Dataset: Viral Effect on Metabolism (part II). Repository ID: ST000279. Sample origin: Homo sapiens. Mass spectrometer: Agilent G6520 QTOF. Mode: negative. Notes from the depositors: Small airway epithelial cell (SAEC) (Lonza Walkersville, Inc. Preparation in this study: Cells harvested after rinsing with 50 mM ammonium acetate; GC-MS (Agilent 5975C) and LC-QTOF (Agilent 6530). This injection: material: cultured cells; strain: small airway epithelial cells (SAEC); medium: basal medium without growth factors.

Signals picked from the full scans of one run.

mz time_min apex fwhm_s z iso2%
118.051 7.87 1.1e4 34 - -
286.101 7.97 3.6e3 57 - -
357.132 8.02 1.1e4 22 1 -
167.043 8.03 3.3e4 26 1 -
343.094 8.03 4.9e3 25 - -
124.993 8.03 3.0e3 63 - -
335.094 8.05 6.1e3 19 1 -
183.017 8.07 9.0e3 24 1 -
351.070 8.07 3.7e3 18 - -
280.983 8.07 2.7e3 51 - -
481.162 8.08 7.8e3 15 1 -
313.112 8.10 6.0e4 19 1 -
497.136 8.10 4.8e3 14 - -
329.086 8.12 1.6e4 19 - -
230.988 8.12 3.5e3 269 - -
128.037 8.17 1.7e4 50 - -
227.065 8.17 3.9e3 39 - -
371.070 8.20 6.2e3 30 1 39
387.044 8.22 3.6e3 25 - -
249.033 8.23 4.9e3 4 - -
203.020 8.37 2.8e4 41 1 -
147.066 8.42 6.0e3 51 1 -
127.051 8.47 5.2e4 50 - -
145.062 8.50 6.3e5 49 1 -
218.994 8.52 4.9e3 39 - -
260.978 8.52 2.8e3 39 - -
205.018 8.53 1.0e4 43 1 -
109.040 8.58 5.2e3 51 - -
345.089 8.87 3.7e3 63 - -
261.056 8.98 1.2e4 47 - -
247.041 9.00 3.9e4 50 1 -
274.051 9.00 5.7e3 48 1 -
134.894 9.05 2.9e3 71 - -
195.810 9.05 2.8e3 69 - -
162.838 9.08 3.1e3 55 - -
276.049 9.12 2.6e3 47 - -
189.044 9.13 2.8e3 58 - -
221.012 9.15 8.4e3 49 - -
249.037 9.18 1.6e4 53 - -
263.054 9.18 5.6e3 45 - -
